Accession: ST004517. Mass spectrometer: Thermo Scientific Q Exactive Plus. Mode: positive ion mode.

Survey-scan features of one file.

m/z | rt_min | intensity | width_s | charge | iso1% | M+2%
605.1766 | 11.17 | 4.9e5 | 3 | - | - | -
604.9761 | 11.17 | 4.9e5 | 2 | - | - | -
472.9358 | 11.17 | 4.8e5 | 5 | 3 | 71 | -
594.7589 | 11.17 | 4.7e5 | 5 | - | - | -
333.2632 | 11.17 | 4.7e5 | 3 | - | - | -
608.1805 | 11.17 | 4.7e5 | 2 | - | - | -
561.3439 | 11.17 | 4.6e5 | 5 | 2 | 65 | -
601.5709 | 11.17 | 4.5e5 | 2 | - | - | -
577.9514 | 11.17 | 4.3e5 | 3 | - | - | -
265.1434 | 11.17 | 4.2e5 | 4 | - | - | -
573.3523 | 11.17 | 4.2e5 | 4 | - | - | -
459.5957 | 11.17 | 4.1e5 | 5 | 3 | 75 | -
571.5992 | 11.17 | 4.0e5 | 3 | - | - | -
575.8569 | 11.17 | 4.0e5 | 3 | - | - | -
575.6054 | 11.17 | 4.0e5 | 3 | - | - | -
542.9880 | 11.18 | 2.7e6 | 4 | 3 | 76 | -
620.7927 | 11.18 | 1.1e6 | 4 | - | - | -
596.9723 | 11.18 | 8.4e5 | 4 | - | - | -
537.3125 | 11.18 | 8.2e5 | 4 | 3 | 80 | -
531.6366 | 11.18 | 7.5e5 | 5 | 3 | 94 | -
262.2375 | 11.18 | 6.2e5 | 2 | - | - | -
525.9614 | 11.18 | 6.0e5 | 4 | 3 | 77 | -
596.7717 | 11.18 | 5.8e5 | 4 | - | - | -
561.5950 | 11.18 | 5.7e5 | 4 | - | - | -
805.4650 | 11.18 | 5.0e5 | 5 | 2 | 72 | -
617.1869 | 11.18 | 4.6e5 | 3 | - | - | -
607.1715 | 11.18 | 4.5e5 | 3 | - | - | -
610.5765 | 11.18 | 4.0e5 | 4 | - | - | -
620.5920 | 11.19 | 1.4e6 | 4 | - | - | -
591.1196 | 11.19 | 1.0e6 | 4 | 2 | 39 | -
590.8685 | 11.19 | 1.0e6 | 3 | 2 | 69 | -
620.3913 | 11.19 | 8.8e5 | 4 | - | - | -
605.7778 | 11.19 | 8.2e5 | 4 | - | - | -
620.9935 | 11.19 | 7.4e5 | 4 | - | - | -
605.5771 | 11.19 | 6.5e5 | 4 | - | - | -
605.9784 | 11.19 | 6.4e5 | 3 | - | - | -
586.8632 | 11.19 | 5.3e5 | 3 | - | - | -
606.9705 | 11.19 | 4.9e5 | 3 | - | - | -
610.3762 | 11.19 | 4.4e5 | 3 | - | - | -
613.7808 | 11.19 | 4.3e5 | 4 | - | - | -
582.3573 | 11.19 | 4.1e5 | 4 | - | - | -
557.6637 | 11.21 | 2.5e6 | 4 | 3 | 85 | -
498.9619 | 11.21 | 1.4e6 | 4 | 3 | 75 | -
602.1260 | 11.21 | 1.2e6 | 4 | - | - | -
629.5979 | 11.21 | 1.1e6 | 3 | - | - | -
629.3973 | 11.21 | 1.0e6 | 3 | - | - | -
551.9879 | 11.21 | 9.2e5 | 4 | 3 | 84 | -
629.1964 | 11.21 | 8.7e5 | 3 | - | - | -
546.3119 | 11.21 | 8.7e5 | 4 | 3 | 76 | -
614.7838 | 11.21 | 8.4e5 | 3 | - | - | -
540.6368 | 11.21 | 7.5e5 | 4 | 3 | 74 | -
614.5829 | 11.21 | 7.1e5 | 4 | - | - | -
487.6111 | 11.21 | 6.4e5 | 4 | 3 | 62 | -
614.3822 | 11.21 | 6.3e5 | 3 | - | - | -
506.2776 | 11.21 | 6.2e5 | 3 | 1 | 39 | -
572.6013 | 11.21 | 5.9e5 | 4 | - | - | -
493.2868 | 11.21 | 5.6e5 | 4 | 3 | 72 | -
615.7762 | 11.21 | 5.5e5 | 2 | - | - | -
474.2716 | 11.21 | 5.1e5 | 5 | 3 | 69 | -
622.7864 | 11.21 | 5.0e5 | 4 | - | - | -
614.9851 | 11.21 | 4.5e5 | 3 | - | - | -
414.2997 | 11.22 | 1.1e6 | 4 | 1 | 31 | -
547.3033 | 11.22 | 1.1e6 | 4 | - | - | -
432.3105 | 11.22 | 9.9e5 | 4 | - | - | -
638.4033 | 11.22 | 9.6e5 | 3 | - | - | -
638.2027 | 11.22 | 9.2e5 | 3 | - | - | -
601.8752 | 11.22 | 8.6e5 | 4 | 2 | 101 | -
638.0013 | 11.22 | 7.2e5 | 3 | - | - | -
358.2585 | 11.22 | 7.0e5 | 3 | - | - | -
511.2824 | 11.22 | 6.5e5 | 7 | 2 | 44 | -
623.5891 | 11.22 | 5.7e5 | 4 | - | - | -
623.1872 | 11.22 | 5.6e5 | 4 | - | - | -
534.8411 | 11.22 | 5.2e5 | 3 | - | - | -
624.7818 | 11.22 | 4.5e5 | 2 | - | - | -
597.8695 | 11.22 | 4.4e5 | 3 | - | - | -
604.3677 | 11.22 | 4.2e5 | 4 | - | - | -
583.3552 | 11.22 | 4.0e5 | 6 | - | - | -
534.6738 | 11.22 | 4.0e5 | 3 | 3 | 113 | -
513.6375 | 11.23 | 1.5e6 | 4 | 3 | 81 | -
613.1326 | 11.23 | 1.2e6 | 3 | - | - | -
612.8817 | 11.23 | 8.0e5 | 3 | 2 | 93 | -
542.1790 | 11.23 | 7.3e5 | 3 | - | - | -
647.0080 | 11.23 | 7.0e5 | 3 | - | - | -
507.9621 | 11.23 | 6.7e5 | 5 | 3 | 70 | -
623.3884 | 11.23 | 6.3e5 | 4 | - | - | -
542.0121 | 11.23 | 5.6e5 | 3 | 3 | 158 | -
647.2086 | 11.23 | 5.6e5 | 3 | - | - | -
583.6079 | 11.23 | 4.5e5 | 4 | - | - | -
631.9926 | 11.23 | 4.0e5 | 4 | - | - | -
613.6341 | 11.23 | 3.9e5 | 3 | - | - | -
572.3385 | 11.25 | 2.5e6 | 4 | 3 | 84 | -
624.1390 | 11.25 | 1.1e6 | 4 | - | - | -
549.5163 | 11.25 | 9.7e5 | 3 | - | - | -
566.6636 | 11.25 | 8.9e5 | 4 | 3 | 95 | -
560.9879 | 11.25 | 8.4e5 | 4 | 3 | 81 | -
488.9466 | 11.25 | 7.9e5 | 5 | 3 | 57 | -
549.3490 | 11.25 | 7.5e5 | 3 | 3 | 132 | -
655.8128 | 11.25 | 6.8e5 | 2 | - | - | -
632.1934 | 11.25 | 6.5e5 | 4 | - | - | -
502.2864 | 11.25 | 6.1e5 | 4 | 3 | 84 | -
